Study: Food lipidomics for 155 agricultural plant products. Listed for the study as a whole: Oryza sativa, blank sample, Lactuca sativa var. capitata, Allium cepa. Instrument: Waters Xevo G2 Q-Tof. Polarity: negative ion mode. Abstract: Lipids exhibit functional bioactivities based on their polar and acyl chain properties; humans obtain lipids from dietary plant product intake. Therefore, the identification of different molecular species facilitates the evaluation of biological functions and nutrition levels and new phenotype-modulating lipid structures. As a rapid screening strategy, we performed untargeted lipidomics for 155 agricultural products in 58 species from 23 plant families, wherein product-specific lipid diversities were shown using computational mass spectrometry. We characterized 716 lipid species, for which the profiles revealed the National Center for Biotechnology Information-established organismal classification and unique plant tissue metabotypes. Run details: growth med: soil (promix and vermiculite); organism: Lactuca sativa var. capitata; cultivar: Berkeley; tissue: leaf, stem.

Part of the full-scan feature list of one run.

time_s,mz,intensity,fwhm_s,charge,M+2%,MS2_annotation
199,109.0403,7.8e2,9,-,-,
200,283.2641,2.0e3,3,1,-,
200,739.4596,1.3e3,3,-,-,
200,611.3993,1.2e3,3,-,-,
200,197.8071,8.2e2,8,-,-,
200,180.8405,7.6e2,28,-,-,
201,801.4828,3.0e3,4,1,29,
203,839.4993,6.1e4,5,1,22,
203,967.5642,1.6e3,5,-,-,
204,621.4373,2.3e4,6,1,10,
204,613.4116,8.1e2,6,-,-,
204,369.3039,7.7e2,4,-,-,
204,855.5013,4.4e3,5,1,16,
205,813.4814,1.4e3,4,1,-,
206,611.4088,2.5e3,7,1,33,
206,955.5607,2.1e3,3,-,-,
206,789.4778,1.2e3,6,1,31,
207,865.5136,2.3e3,4,-,-,
208,738.5096,1.1e4,4,-,-,C41H74NO8P [M-H]-
208,740.5159,1.4e3,3,-,-,
208,176.8429,9.4e2,23,-,-,
209,705.4511,7.7e3,5,1,-,*OCC(COP(=O)(O)OC)O* with * = 2 chains; 36:6 in total; C40H67O8P [M-H]-
209,767.4864,1.3e3,6,1,-,
209,800.5533,6.9e2,6,-,-,
210,815.4980,1.5e5,6,1,18,
210,767.4797,9.9e2,10,1,-,
212,981.5782,1.7e5,7,1,21,
212,1483.9463,2.3e4,6,-,-,
212,936.5763,8.3e3,5,-,-,
212,831.5001,3.6e3,10,1,-,
212,996.5920,3.0e3,5,-,-,
214,741.4709,6.1e4,7,1,-,
214,839.4399,2.2e3,8,-,-,
214,857.5186,2.1e3,6,-,-,
214,843.5167,1.6e3,8,-,-,
216,791.4969,4.4e3,6,-,-,
216,383.3144,2.5e3,4,-,-,
217,822.5288,1.4e4,7,1,-,PC 36:6; C44H76NO8P [M+HCOO]-
217,1487.9775,8.7e3,9,1,38,
217,734.4759,5.0e3,6,-,-,
217,958.5775,4.2e3,5,-,-,
218,743.4865,6.8e4,11,1,12,C40H72O10P-
218,718.4763,1.3e3,6,-,-,
218,1462.9712,8.9e2,6,-,-,
219,707.4657,3.2e4,5,1,-,C40H68O8P-
219,776.5539,1.6e4,6,-,-,
219,730.5481,1.1e4,6,1,-,
219,769.4962,1.3e3,9,-,-,
221,817.5151,3.7e4,5,1,-,
221,983.5933,2.0e4,6,1,-,
221,1451.9587,2.1e3,5,1,-,
221,1561.9961,1.9e3,7,1,-,
221,798.5289,9.4e2,8,-,-,
221,176.8458,7.3e2,9,-,-,
223,681.4488,6.1e3,8,-,-,
223,1580.0085,2.1e3,7,-,-,
223,1425.9442,8.8e2,6,-,-,
225,1518.0099,4.9e3,6,-,-,
225,1599.0826,1.1e3,14,-,-,
225,810.4969,9.7e2,10,-,-,
227,819.5253,4.7e5,8,1,17,
227,824.5446,1.5e4,10,1,-,PC 36:5; C44H78NO8P [M+HCOO]-
227,1521.0320,9.6e3,6,-,-,
227,1596.0610,3.9e3,6,-,-,
227,793.5155,2.5e3,8,1,-,
227,1009.6089,1.2e3,14,-,-,
229,683.4654,1.8e4,10,1,8,*OCC(COP(=O)(O)OC)O* with * = 2 chains; 34:3 in total; C38H69O8P [M-H]-
229,746.5058,1.6e4,8,-,-,
229,736.4930,1.3e4,6,1,15,C41H72NO8P [M-H]-
229,1492.0201,2.3e3,6,1,72,
229,1458.9931,1.3e3,6,-,-,
231,959.5942,8.0e4,6,1,18,
231,709.4816,1.8e4,8,1,10,*OCC(COP(=O)(O)OC)O* with * = 2 chains; 36:4 in total; C40H71O8P [M-H]-
231,719.4858,9.3e3,6,1,-,C38H73O10P [M-H]-
231,671.4671,9.0e2,12,-,-,
231,974.6188,8.9e2,12,-,-,
231,1598.0557,8.1e2,14,-,-,
231,1431.9874,7.7e2,10,-,-,
233,760.5555,2.5e4,10,-,-,C41H78NO11-
233,795.5250,1.0e4,8,1,13,
233,1462.0584,2.9e3,8,-,-,
233,1437.0609,1.5e3,6,1,-,
235,986.6122,7.2e3,6,-,-,
237,800.5451,3.6e4,8,1,14,PC 34:3; C42H78NO8P [M+HCOO]-
237,721.5023,2.0e4,8,1,-,PG 32:0; C38H75O10P [M-H]-
237,835.5594,1.3e3,10,-,-,
237,811.5014,9.8e2,18,-,-,
237,789.5352,6.7e2,14,-,-,
239,821.5421,5.9e4,10,-,-,
239,826.5596,3.2e4,10,1,11,
239,712.4920,1.6e4,8,1,-,PE 34:3; C39H72NO8P [M-H]-
239,1489.0404,1.4e3,12,-,-,
239,845.5416,1.4e3,19,-,-,
239,838.5375,1.3e3,10,-,-,
239,788.5438,8.7e2,8,-,-,
239,1491.0264,8.0e2,6,-,-,
241,685.4804,3.4e4,8,1,11,C38H70O8P-
241,738.5068,3.0e4,8,1,10,PE 36:4; C41H74NO8P [M-H]-
241,747.5182,1.7e4,8,1,-,PG 34:1; C40H77O10P [M-H]-
241,861.5502,1.7e3,9,1,-,
241,1434.0026,1.5e3,11,-,-,
241,1371.9776,1.3e3,6,-,-,
245,961.6093,3.2e4,6,1,21,
245,915.6065,2.7e3,6,-,-,
245,847.5569,2.2e3,8,1,13,
245,598.5016,9.3e2,4,-,-,
245,659.4604,9.0e2,6,-,-,
246,711.4998,2.9e3,11,-,-,
246,776.5400,1.7e3,8,1,-,
246,764.5203,8.5e2,4,-,-,
246,979.6056,7.4e2,8,-,-,
246,977.6059,6.9e2,7,-,-,
247,988.6227,3.5e3,13,-,-,
247,711.4937,2.5e3,12,-,-,
249,797.5430,1.4e4,6,1,17,
249,816.5715,8.2e2,9,-,-,
249,802.5601,5.4e4,7,1,13,
249,742.5385,1.1e3,13,-,-,
251,1472.0634,2.1e3,6,1,-,
251,1467.0548,1.3e3,5,1,55,
251,661.4842,7.5e2,5,-,-,
252,714.5076,4.8e4,6,1,10,PE 34:2; C39H74NO8P [M-H]-
252,1493.0642,3.6e3,6,1,47,
252,1430.0158,1.8e3,4,1,-,
253,823.5564,1.8e4,9,1,14,
253,840.5453,1.9e3,9,1,-,
253,988.6336,1.7e3,8,-,-,
253,814.5365,1.5e3,15,-,-,
253,815.5283,7.8e2,11,-,-,
253,1432.0418,6.7e2,8,-,-,
255,823.5600,1.1e4,7,-,-,
256,828.5750,7.4e3,13,1,-,C44H82NO8P [M+HCOO]-
256,740.5232,4.6e3,8,1,22,
258,687.4941,3.5e3,9,1,12,
259,749.5320,5.6e3,4,1,14,
259,963.6228,4.1e3,5,1,19,
259,849.5678,1.4e3,6,1,20,
259,953.5932,1.3e3,4,-,-,
260,839.5428,1.4e3,3,-,-,
260,178.8419,2.7e3,8,-,-,
260,766.5361,2.3e3,4,-,-,
260,176.8431,1.5e3,15,-,-,
260,792.5293,1.2e3,7,1,-,
260,819.5540,6.8e2,7,-,-,
261,180.8392,1.2e3,5,-,-,
263,816.5516,3.5e3,7,-,-,
263,713.5109,3.4e3,7,-,-,
263,789.5280,3.3e3,4,1,-,
263,715.5193,7.6e2,4,-,-,
263,799.5563,1.2e4,4,1,21,
263,855.5905,1.1e3,2,-,-,
263,782.5365,1.0e3,5,1,-,
264,854.5879,1.2e3,8,-,-,
264,990.6462,2.7e3,4,1,-,
264,979.6122,7.2e2,3,-,-,
268,951.5136,2.9e5,6,1,44,
268,965.5316,7.0e3,5,1,47,
268,825.5755,2.5e3,6,1,27,
268,941.4861,2.3e3,8,1,77,
269,968.5140,3.7e3,6,1,51,
269,716.5284,9.6e2,8,1,-,
269,1095.3967,7.8e2,4,1,51,
270,995.5303,2.5e3,6,1,-,
270,1001.5318,7.5e2,9,-,-,
270,990.5349,2.0e3,10,1,47,
270,1057.5756,1.0e3,5,-,-,
270,1002.5427,7.8e2,4,-,-,
270,944.4903,7.4e2,7,-,-,
271,989.5368,1.3e3,10,-,-,
271,195.8114,9.7e2,11,-,-,
271,197.8083,8.7e2,7,-,-,
273,804.5754,6.1e3,8,1,11,
273,946.6761,1.7e3,4,1,16,
274,826.5634,1.4e3,7,-,-,
275,1011.5329,7.2e3,4,1,52,
275,961.5765,7.2e2,4,-,-,
276,742.5385,5.8e3,5,1,14,
278,830.5917,9.2e3,8,1,-,PC 36:2; C44H84NO8P [M+HCOO]-
279,820.5578,6.9e2,7,-,-,
280,367.3582,4.2e3,4,1,-,
280,768.5610,1.7e3,6,1,24,
280,581.5256,1.9e3,4,1,-,
280,801.5750,1.5e3,4,-,-,
281,832.5973,1.7e3,9,-,-,
281,571.4970,8.3e2,4,-,-,
282,941.4771,1.5e3,6,-,-,
282,1273.8764,1.2e3,4,1,49,
282,687.5547,7.3e2,3,1,-,
282,660.5346,7.0e2,5,-,-,
283,951.5123,4.1e4,5,1,45,
283,969.4987,1.7e3,7,-,-,
284,968.5049,3.1e3,5,1,-,
284,989.5370,1.9e3,4,-,-,
285,990.5375,2.5e3,4,1,36,
285,941.4867,1.8e3,6,1,72,
285,965.5260,1.3e3,6,1,-,
285,1003.4783,1.0e3,5,-,-,
287,741.5455,1.1e3,8,-,-,
288,815.6425,3.3e3,6,1,4,
288,860.6471,1.3e4,5,1,15,C47H90NO12-
